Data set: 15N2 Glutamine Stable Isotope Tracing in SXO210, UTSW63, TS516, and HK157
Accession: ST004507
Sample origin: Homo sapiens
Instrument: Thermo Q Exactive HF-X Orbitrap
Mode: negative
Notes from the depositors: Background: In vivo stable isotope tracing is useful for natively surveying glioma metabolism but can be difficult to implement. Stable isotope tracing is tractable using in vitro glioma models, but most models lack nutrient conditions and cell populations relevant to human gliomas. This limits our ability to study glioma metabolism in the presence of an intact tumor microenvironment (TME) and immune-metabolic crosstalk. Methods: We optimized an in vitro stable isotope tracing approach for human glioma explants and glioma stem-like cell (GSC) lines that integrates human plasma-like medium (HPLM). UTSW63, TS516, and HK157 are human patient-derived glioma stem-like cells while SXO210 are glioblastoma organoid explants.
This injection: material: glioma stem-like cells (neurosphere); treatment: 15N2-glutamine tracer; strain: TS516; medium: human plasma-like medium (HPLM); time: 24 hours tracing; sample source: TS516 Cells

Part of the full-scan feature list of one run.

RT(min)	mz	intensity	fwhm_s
6.49	155.009	1.6e5	8
6.49	143.071	1.5e5	217
6.49	256.067	1.3e5	8
6.49	172.014	1.1e5	8
6.49	113.014	1.0e5	7
6.49	311.115	9.7e4	6
6.49	211.082	9.5e4	7
6.49	154.048	9.5e4	8
6.49	317.997	6.9e4	9
6.49	187.037	6.1e4	8
6.49	219.077	5.1e4	12
6.49	415.974	5.0e4	8
6.49	339.110	4.7e4	8
6.49	144.066	4.5e4	12
6.51	117.068	9.1e5	8
6.51	199.033	2.7e5	10
6.51	251.101	2.3e5	6
6.51	182.043	8.1e4	7
6.51	116.095	7.6e4	6
6.51	252.098	6.5e4	6
6.51	215.007	6.3e4	8
6.51	236.051	5.7e4	7
6.51	137.024	5.3e4	31
6.51	138.019	4.9e4	54
6.53	272.045	8.8e4	9
6.53	202.987	8.3e4	6
6.53	187.010	7.1e4	8
6.53	200.030	5.1e4	10
6.55	142.975	2.9e5	12
6.55	146.046	1.4e5	6
6.55	129.038	1.4e5	8
6.55	114.078	1.3e5	8
6.55	105.019	1.0e5	8
6.55	176.056	8.0e4	6
6.57	102.019	4.7e5	6
6.57	123.971	4.9e4	8
6.59	166.054	3.9e5	48
6.59	213.013	1.5e5	7
6.59	211.035	8.8e4	14
6.59	214.010	7.7e4	10
6.63	127.015	1.0e5	137
6.65	338.043	2.2e5	7
6.65	357.050	1.6e5	9
6.65	396.984	6.5e4	14
6.67	322.069	7.2e5	8
6.67	109.004	6.1e5	5
6.67	275.047	4.0e5	9
6.67	497.172	3.8e5	7
6.67	401.097	1.3e5	10
6.67	397.043	8.2e4	9
6.67	238.088	6.3e4	9
6.67	79.957	5.8e4	7
6.67	381.069	5.6e4	8
6.67	475.190	5.2e4	5
6.67	463.014	4.9e4	9
6.68	172.958	7.9e5	9
6.68	124.991	4.6e5	8
6.68	335.068	3.7e5	10
6.68	295.050	2.4e5	10
6.68	341.076	2.3e5	10
6.68	513.146	1.7e5	8
6.68	423.079	1.1e5	10
6.68	439.053	1.1e5	9
6.68	141.020	9.3e4	21
6.68	257.057	8.6e4	10
6.68	311.024	7.2e4	9
6.68	537.030	6.1e4	8
6.68	505.082	5.3e4	8
6.70	181.015	1.6e5	17
6.70	521.056	7.4e4	10
6.70	238.091	7.1e4	7
6.70	417.071	7.1e4	10
6.70	122.022	6.7e4	57
6.70	478.987	5.0e4	16
6.70	579.175	5.0e4	6
6.70	256.996	4.7e4	16
6.70	395.080	4.6e4	9
6.72	226.002	1.3e5	8
6.72	237.025	1.3e5	10
6.72	523.035	5.8e4	7
6.72	119.037	5.3e4	17
6.72	483.100	4.8e4	6
6.72	132.982	4.5e4	52
6.74	299.006	1.3e5	15
6.74	381.010	6.9e4	20
6.76	174.992	1.8e5	28
6.76	254.961	1.2e5	40
6.76	442.935	9.7e4	26
6.76	365.031	6.7e4	15
6.76	458.909	5.9e4	14
6.76	403.000	5.7e4	13
6.78	236.992	1.3e5	27
6.78	238.994	1.1e5	33
6.78	232.979	9.3e4	59
6.78	270.935	6.5e4	55
6.78	387.026	5.9e4	20
6.78	524.938	5.7e4	15
6.78	187.108	4.9e4	6
6.80	220.119	2.4e5	8
6.80	305.023	1.1e5	23
6.80	183.027	1.0e5	7
6.80	187.010	5.8e4	16
6.80	144.030	4.4e4	14
6.82	72.993	7.3e5	19
6.82	128.010	4.6e5	47
6.82	223.020	2.4e5	57
6.82	360.989	1.2e5	34
6.82	202.987	6.4e4	12
6.82	218.006	5.8e4	20
6.82	201.113	5.1e4	8
6.82	147.043	4.4e4	5
6.84	127.001	7.0e5	5
6.84	158.989	1.9e5	137
6.84	141.047	1.7e5	15
6.84	203.067	5.3e4	6
6.84	231.023	4.6e4	6
6.86	360.046	7.1e4	9
6.86	442.992	4.5e4	23
6.88	170.997	7.3e5	8
6.88	137.035	3.7e5	7
6.88	300.025	1.8e5	9
6.88	284.051	1.8e5	9
6.88	218.022	1.6e5	9
6.88	382.028	1.2e5	9
6.88	93.046	8.8e4	7
6.88	157.036	8.5e4	9
6.88	464.031	7.0e4	9
6.88	480.005	4.8e4	7
6.88	180.061	4.6e4	9
6.90	262.069	4.7e5	9
6.90	181.070	3.3e5	8
6.90	202.048	3.2e5	9
6.90	140.985	1.9e5	17
6.90	278.043	1.8e5	9
6.90	186.997	1.4e5	8
6.90	344.072	8.5e4	8
6.90	421.078	6.8e4	6
6.90	360.130	6.2e4	8
6.90	366.055	5.9e4	9
6.90	282.083	5.8e4	7
6.90	180.021	5.3e4	7
6.92	265.044	9.3e4	8
6.92	238.025	7.1e4	10
6.92	184.022	6.6e4	9
6.92	180.111	4.9e4	9
6.95	146.966	8.9e5	8
6.95	113.024	2.7e5	20
6.95	141.049	1.2e5	12
6.95	225.024	4.5e4	21
6.97	154.947	2.8e5	57
6.97	116.928	4.7e4	65
6.99	75.009	3.5e5	11
6.99	181.009	2.4e5	63
6.99	158.970	4.5e4	48
7.01	173.957	1.2e5	57
7.03	143.991	2.3e5	19
7.05	286.916	7.6e4	37
7.05	159.041	5.7e4	7
7.05	184.059	4.6e4	8
7.07	145.062	6.1e4	11
7.09	228.018	1.9e5	25
7.09	192.088	8.8e4	8
7.09	162.940	6.5e4	19
7.09	218.033	4.9e4	9
7.11	234.999	2.4e5	6
7.11	210.954	1.4e5	7
7.11	174.977	1.2e5	7
7.11	237.973	8.2e4	6
7.11	174.954	6.6e4	60
7.11	250.972	6.2e4	6
7.11	317.002	4.5e4	6
7.15	181.071	9.3e5	8
7.17	389.966	5.1e4	7
7.19	140.986	1.5e5	34
7.19	398.036	1.4e5	9
7.19	132.030	1.3e5	8
7.19	281.052	1.0e5	8
7.19	300.059	7.6e4	9
7.19	316.033	7.1e4	9
7.19	272.004	5.6e4	7
7.19	244.119	4.5e4	8
7.21	78.959	7.4e5	7
7.21	152.002	7.3e5	7
7.21	278.077	6.9e5	8
7.21	254.033	5.2e5	8
7.21	294.051	2.2e5	7
7.21	415.138	1.9e5	7
7.21	270.007	1.8e5	8
7.21	382.062	1.3e5	8
7.21	360.080	1.2e5	8
7.21	274.051	1.2e5	7
7.21	358.018	1.1e5	7
7.21	376.137	9.7e4	8
7.21	376.054	9.0e4	8
7.21	431.112	8.8e4	6
7.21	393.156	6.9e4	5
7.21	336.036	5.6e4	9
7.21	480.039	5.1e4	8
7.23	217.048	7.1e5	9
7.23	109.004	6.5e5	208
7.23	369.121	1.1e5	8
7.23	373.992	1.1e5	9
7.23	383.114	7.8e4	12
7.23	192.051	7.7e4	7
7.23	414.010	6.5e4	10
7.23	149.045	5.9e4	12
7.23	369.098	5.3e4	10
7.23	285.045	5.0e4	8
7.23	244.067	5.0e4	7
7.25	105.019	3.7e5	7
7.25	230.032	6.2e4	22
7.25	198.015	5.7e4	14
7.27	143.035	1.0e5	25
7.27	164.038	6.4e4	7
7.27	132.923	5.4e4	34
7.27	135.921	4.8e4	20
7.29	242.051	4.0e5	39
7.31	116.972	6.9e5	26
7.31	72.993	5.6e5	12
7.31	179.056	4.8e5	36
7.31	71.014	2.5e5	21
7.31	215.090	1.1e5	12
7.31	161.045	1.1e5	25
7.31	307.084	9.6e4	13
7.31	238.910	7.8e4	30
7.33	187.097	7.6e5	7
7.33	113.024	5.3e5	26
7.33	101.024	3.0e5	92
7.33	118.969	1.9e5	28
7.33	239.077	1.6e5	30
7.33	132.946	1.2e5	17
7.33	85.029	1.1e5	34
7.33	215.028	8.2e4	15
7.33	153.017	5.9e4	9
7.33	222.936	5.6e4	13
7.33	209.079	5.2e4	6
7.33	205.052	4.6e4	41
7.35	172.958	9.1e5	18
7.35	119.947	3.8e5	26
7.35	141.048	8.4e4	15
7.35	141.020	7.8e4	34
7.35	130.957	5.0e4	12
7.36	202.019	1.7e5	8
7.36	121.944	1.2e5	26
7.36	216.000	5.3e4	6
7.36	116.928	5.0e4	27
7.38	130.062	4.6e5	3
7.38	139.984	1.9e5	8
7.38	215.092	1.0e5	10
7.38	211.083	7.2e4	6
7.38	227.016	5.2e4	6
7.38	119.011	4.6e4	9
7.40	188.009	1.4e5	6
7.40	257.036	1.1e5	10
7.40	212.054	6.5e4	6
7.40	225.019	6.3e4	8
7.40	140.002	5.9e4	8
7.40	120.012	5.3e4	8
7.40	307.980	4.7e4	5
7.42	288.049	7.7e5	7
7.42	112.017	6.8e5	7
7.42	72.993	5.2e5	19
7.42	287.052	4.5e5	7
7.42	111.020	4.1e5	9
7.42	289.046	3.5e5	7
7.42	113.014	2.6e5	7
7.42	283.102	9.3e4	6
7.42	167.997	7.4e4	7
7.42	239.003	7.0e4	5
7.42	210.002	6.2e4	6
7.42	225.976	5.5e4	11
7.44	215.039	4.6e5	7
7.44	310.114	1.8e5	7
7.44	323.079	1.7e5	6
7.44	145.999	1.7e5	11
7.44	250.021	1.1e5	7
7.44	234.047	8.9e4	10
7.44	96.960	7.4e4	10
7.44	256.095	7.1e4	7
7.44	155.010	6.9e4	20
7.44	208.065	6.3e4	15
7.44	311.109	5.7e4	5
7.44	176.056	5.2e4	12
7.46	190.018	5.7e5	10
7.46	131.046	5.0e5	6
7.46	361.007	4.6e5	9
7.46	152.044	4.2e5	9
7.46	360.010	1.2e5	11
7.46	343.069	1.0e5	7
7.46	294.069	9.4e4	11
7.46	284.110	7.3e4	7
7.46	417.001	7.2e4	9
7.46	265.103	5.9e4	5
7.46	231.014	5.7e4	11
7.46	432.975	5.2e4	7
7.48	299.087	8.6e5	7
7.48	283.029	7.4e5	9
7.48	387.165	5.6e5	6
7.48	203.994	5.2e5	9
7.48	212.065	4.9e5	10
7.48	310.125	3.6e5	9
7.48	341.072	3.1e5	8
7.48	292.072	2.6e5	9
7.48	436.165	2.3e5	7
7.48	357.046	2.2e5	9
7.48	282.033	2.0e5	8
7.48	452.138	1.7e5	7
7.48	241.091	1.2e5	6
7.48	510.097	1.1e5	7
7.48	261.131	1.1e5	6
7.48	191.067	1.0e5	6
7.48	131.059	9.6e4	8
7.48	373.020	9.3e4	6
7.48	494.123	8.7e4	6
7.48	152.996	8.7e4	8
7.48	137.986	8.6e4	9
7.48	359.043	8.4e4	7
7.48	415.005	8.0e4	9
7.48	321.069	7.6e4	7
7.48	663.149	6.9e4	5
7.48	231.995	5.4e4	9
7.48	526.071	5.0e4	7
7.48	171.996	4.8e4	6
7.48	441.983	4.7e4	6
7.48	173.056	4.4e4	12
7.50	112.051	8.1e5	8
7.50	320.072	4.6e5	7
7.50	167.060	4.2e5	6
7.50	228.039	2.0e5	10
7.50	251.998	1.5e5	8
7.50	170.010	9.3e4	8
7.50	189.024	8.8e4	9
7.50	167.009	7.9e4	6
7.50	185.118	7.3e4	39
7.50	341.150	7.1e4	7
7.50	398.094	6.9e4	5
7.50	164.994	6.7e4	13
7.50	122.024	6.6e4	86
7.50	297.108	6.1e4	7
7.50	255.016	5.7e4	23
7.50	188.024	5.3e4	10
7.50	189.088	4.7e4	6
7.52	168.018	5.6e5	9
7.52	298.114	2.8e5	7
7.52	166.013	2.3e5	7
7.52	357.031	2.2e5	6
7.52	178.072	1.9e5	8
7.52	336.046	1.8e5	7
7.52	205.991	1.8e5	10
7.52	271.102	1.4e5	5
7.52	76.970	1.2e5	34
7.52	96.020	1.0e5	8
7.52	165.005	1.0e5	7
7.52	399.030	8.0e4	8
7.52	198.015	8.0e4	10
7.52	373.005	7.4e4	5
7.52	242.985	7.2e4	35
7.52	168.985	6.6e4	42
7.52	122.033	6.3e4	13
7.52	430.978	5.2e4	8
7.52	188.068	4.7e4	7
7.54	224.979	4.6e5	8
7.54	366.108	3.8e5	11
7.54	124.015	2.3e5	8
7.54	226.976	1.4e5	8
7.54	245.979	1.4e5	10
7.54	306.100	1.2e5	7
7.54	247.976	9.8e4	7
7.54	261.953	9.7e4	11
7.54	303.001	9.7e4	8
7.54	240.953	5.8e4	7
7.54	320.092	5.5e4	5
7.54	130.089	5.4e4	8
7.54	246.961	5.0e4	5
7.56	211.001	5.3e5	7
7.56	88.025	4.1e5	9
7.56	230.016	1.9e5	8
7.56	156.001	1.8e5	44
7.56	176.009	1.4e5	9
7.56	202.997	1.1e5	5
7.56	319.912	9.1e4	8
7.56	321.909	7.8e4	6
7.56	200.054	4.9e4	5
7.56	294.991	4.7e4	9
7.57	308.115	6.2e5	11
7.57	89.044	5.7e5	15
7.57	307.119	1.5e5	10
7.57	115.015	1.0e5	15
7.57	156.998	1.0e5	8
7.57	263.950	8.2e4	11
7.57	95.980	6.8e4	23
7.57	114.936	6.5e4	41
7.57	99.020	6.0e4	5
7.57	155.038	4.7e4	6
7.59	80.917	6.2e5	6
7.59	78.919	4.4e5	7
7.59	180.087	3.5e5	9
7.59	214.975	2.6e5	5
7.59	260.980	2.1e5	5
7.59	258.982	2.1e5	6
